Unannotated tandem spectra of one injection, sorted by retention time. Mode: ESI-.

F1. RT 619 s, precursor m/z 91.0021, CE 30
m/z: 88.578 | intensity: 100.0
m/z: 57.609 | intensity: 96.5
m/z: 55.578 | intensity: 93.8

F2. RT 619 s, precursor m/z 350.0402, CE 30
m/z: 61.987 | intensity: 100.0

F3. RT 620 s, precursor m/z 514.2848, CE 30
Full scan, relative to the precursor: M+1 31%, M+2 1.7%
m/z: 514.285 | intensity: 100.0
m/z: 57.144 | intensity: 5.1
m/z: 57.141 | intensity: 1.2

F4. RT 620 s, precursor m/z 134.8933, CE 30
m/z: 134.893 | intensity: 100.0
m/z: 107.035 | intensity: 0.9
m/z: 99.924 | intensity: 1.7
m/z: 92.024 | intensity: 19.3

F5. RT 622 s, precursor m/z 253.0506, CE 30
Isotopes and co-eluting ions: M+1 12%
m/z: 253.051 | intensity: 100.0
m/z: 209.155 | intensity: 0.5
m/z: 188.110 | intensity: 0.6
m/z: 79.956 | intensity: 3.0

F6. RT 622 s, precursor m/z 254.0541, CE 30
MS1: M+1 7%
m/z: 254.054 | intensity: 36.2
m/z: 253.051 | intensity: 100.0

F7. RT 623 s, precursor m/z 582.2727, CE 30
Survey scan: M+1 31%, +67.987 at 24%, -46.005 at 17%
m/z: 515.288 | intensity: 13.5
m/z: 514.285 | intensity: 100.0

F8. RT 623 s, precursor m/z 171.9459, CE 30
m/z: 171.946 | intensity: 92.0
m/z: 154.946 | intensity: 100.0
m/z: 144.045 | intensity: 5.8
m/z: 136.861 | intensity: 61.0
m/z: 134.864 | intensity: 55.7
m/z: 130.086 | intensity: 55.6
m/z: 128.107 | intensity: 7.5
m/z: 127.111 | intensity: 4.6
m/z: 127.076 | intensity: 9.6
m/z: 116.920 | intensity: 4.1
m/z: 115.919 | intensity: 83.8
m/z: 111.080 | intensity: 18.1
m/z: 103.039 | intensity: 4.9
m/z: 101.059 | intensity: 4.1
m/z: 100.039 | intensity: 4.6
m/z: 99.924 | intensity: 29.9
m/z: 85.028 | intensity: 5.0
m/z: 74.023 | intensity: 29.0
m/z: 71.049 | intensity: 4.8

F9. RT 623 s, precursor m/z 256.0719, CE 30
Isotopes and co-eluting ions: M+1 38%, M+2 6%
m/z: 240.068 | intensity: 19.1
m/z: 237.871 | intensity: 20.7
m/z: 219.845 | intensity: 100.0
m/z: 213.151 | intensity: 23.7
m/z: 203.135 | intensity: 18.0
m/z: 67.087 | intensity: 16.5

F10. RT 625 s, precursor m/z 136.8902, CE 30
m/z: 136.890 | intensity: 100.0
m/z: 109.003 | intensity: 9.5
m/z: 99.924 | intensity: 1.3
m/z: 94.028 | intensity: 1.9
m/z: 93.033 | intensity: 24.9
m/z: 92.049 | intensity: 1.7
m/z: 65.997 | intensity: 1.3

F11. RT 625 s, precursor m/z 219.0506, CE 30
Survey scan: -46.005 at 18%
m/z: 172.958 | intensity: 20.6
m/z: 154.947 | intensity: 14.7
m/z: 146.082 | intensity: 40.6
m/z: 112.984 | intensity: 13.9
m/z: 100.920 | intensity: 9.0
m/z: 99.002 | intensity: 7.7
m/z: 88.039 | intensity: 100.0
m/z: 59.031 | intensity: 7.0
m/z: 54.043 | intensity: 7.3

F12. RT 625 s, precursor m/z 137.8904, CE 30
m/z: 137.890 | intensity: 83.0
m/z: 123.031 | intensity: 8.0
m/z: 109.003 | intensity: 36.1
m/z: 108.020 | intensity: 14.6
m/z: 99.924 | intensity: 9.7
m/z: 95.023 | intensity: 7.2
m/z: 94.035 | intensity: 11.8
m/z: 94.028 | intensity: 23.1
m/z: 93.044 | intensity: 13.5
m/z: 93.033 | intensity: 100.0
m/z: 68.012 | intensity: 6.6
m/z: 65.997 | intensity: 6.5

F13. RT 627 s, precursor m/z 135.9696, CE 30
m/z: 135.970 | intensity: 100.0
m/z: 109.003 | intensity: 24.4
m/z: 108.044 | intensity: 5.3
m/z: 105.959 | intensity: 2.8
m/z: 99.924 | intensity: 8.4
m/z: 93.044 | intensity: 9.0
m/z: 93.033 | intensity: 59.8
m/z: 93.027 | intensity: 8.1
m/z: 92.049 | intensity: 8.8
m/z: 92.024 | intensity: 68.5
m/z: 80.963 | intensity: 5.4
m/z: 65.997 | intensity: 5.3

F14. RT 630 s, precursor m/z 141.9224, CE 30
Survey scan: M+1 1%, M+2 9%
m/z: 141.923 | intensity: 11.8
m/z: 109.933 | intensity: 7.1
m/z: 100.924 | intensity: 7.9
m/z: 99.924 | intensity: 100.0

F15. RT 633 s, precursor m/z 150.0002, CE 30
m/z: 150.003 | intensity: 14.3
m/z: 121.998 | intensity: 13.0
m/z: 118.898 | intensity: 28.7
m/z: 108.019 | intensity: 5.1
m/z: 106.003 | intensity: 100.0
m/z: 97.987 | intensity: 6.4
m/z: 89.023 | intensity: 5.1

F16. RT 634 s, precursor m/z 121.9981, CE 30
m/z: 121.998 | intensity: 5.0
m/z: 95.012 | intensity: 14.5
m/z: 94.979 | intensity: 10.1
m/z: 94.028 | intensity: 100.0
m/z: 66.033 | intensity: 5.1
m/z: 65.997 | intensity: 5.3
m/z: 61.987 | intensity: 14.4

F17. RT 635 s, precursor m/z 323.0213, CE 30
m/z: 209.084 | intensity: 100.0
m/z: 195.086 | intensity: 85.8
m/z: 178.206 | intensity: 81.0
m/z: 139.070 | intensity: 66.4

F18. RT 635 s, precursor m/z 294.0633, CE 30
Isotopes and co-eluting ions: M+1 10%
m/z: 210.088 | intensity: 5.4
m/z: 209.085 | intensity: 100.0
m/z: 96.958 | intensity: 6.2
m/z: 61.986 | intensity: 5.2

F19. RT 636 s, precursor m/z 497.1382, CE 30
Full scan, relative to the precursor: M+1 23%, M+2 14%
m/z: 209.085 | intensity: 100.0
m/z: 96.958 | intensity: 5.3

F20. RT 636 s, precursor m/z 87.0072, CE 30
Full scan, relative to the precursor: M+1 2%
m/z: 87.007 | intensity: 100.0
m/z: 62.970 | intensity: 1.9
m/z: 59.012 | intensity: 7.3
m/z: 57.033 | intensity: 1.9

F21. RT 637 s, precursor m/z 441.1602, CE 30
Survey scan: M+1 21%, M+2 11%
m/z: 210.088 | intensity: 4.7
m/z: 209.085 | intensity: 100.0
m/z: 96.958 | intensity: 5.4

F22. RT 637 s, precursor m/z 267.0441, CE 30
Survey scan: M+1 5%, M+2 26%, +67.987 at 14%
m/z: 209.085 | intensity: 100.0

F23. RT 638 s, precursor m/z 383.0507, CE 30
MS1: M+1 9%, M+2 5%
m/z: 210.088 | intensity: 6.2
m/z: 209.085 | intensity: 100.0
m/z: 96.958 | intensity: 7.5
m/z: 61.987 | intensity: 15.0

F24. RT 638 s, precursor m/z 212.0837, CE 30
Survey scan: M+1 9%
m/z: 212.083 | intensity: 45.3
m/z: 98.962 | intensity: 18.0
m/z: 98.954 | intensity: 100.0
m/z: 96.958 | intensity: 8.0

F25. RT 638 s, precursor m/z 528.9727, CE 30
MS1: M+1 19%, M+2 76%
m/z: 210.088 | intensity: 8.3
m/z: 209.085 | intensity: 100.0
m/z: 96.958 | intensity: 4.4

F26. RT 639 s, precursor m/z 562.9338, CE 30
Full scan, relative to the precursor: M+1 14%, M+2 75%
m/z: 210.088 | intensity: 7.2
m/z: 209.085 | intensity: 100.0
m/z: 96.958 | intensity: 5.5

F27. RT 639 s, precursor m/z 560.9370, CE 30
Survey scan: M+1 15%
m/z: 210.088 | intensity: 4.6
m/z: 209.085 | intensity: 100.0
m/z: 96.959 | intensity: 4.9

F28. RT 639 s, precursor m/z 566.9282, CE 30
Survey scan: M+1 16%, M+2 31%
m/z: 211.079 | intensity: 7.5
m/z: 210.088 | intensity: 15.0
m/z: 209.085 | intensity: 100.0
m/z: 96.958 | intensity: 5.0

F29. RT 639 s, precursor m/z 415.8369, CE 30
m/z: 115.013 | intensity: 6.0
m/z: 61.987 | intensity: 100.0

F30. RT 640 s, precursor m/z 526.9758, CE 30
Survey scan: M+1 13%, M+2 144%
m/z: 209.085 | intensity: 100.0

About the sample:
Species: Mus musculus
Mass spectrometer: Thermo Q Exactive Orbitrap
Study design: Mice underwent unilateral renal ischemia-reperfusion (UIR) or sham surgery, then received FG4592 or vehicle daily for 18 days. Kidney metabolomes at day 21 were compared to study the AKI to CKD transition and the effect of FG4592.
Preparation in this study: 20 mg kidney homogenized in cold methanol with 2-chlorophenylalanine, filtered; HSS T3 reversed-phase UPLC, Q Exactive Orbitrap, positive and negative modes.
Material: kidney
Strain: C57BL/6
Treatment: unilateral ischemia-reperfusion (UIR)
Time: day 21 after surgery
Method: negative mode
Study: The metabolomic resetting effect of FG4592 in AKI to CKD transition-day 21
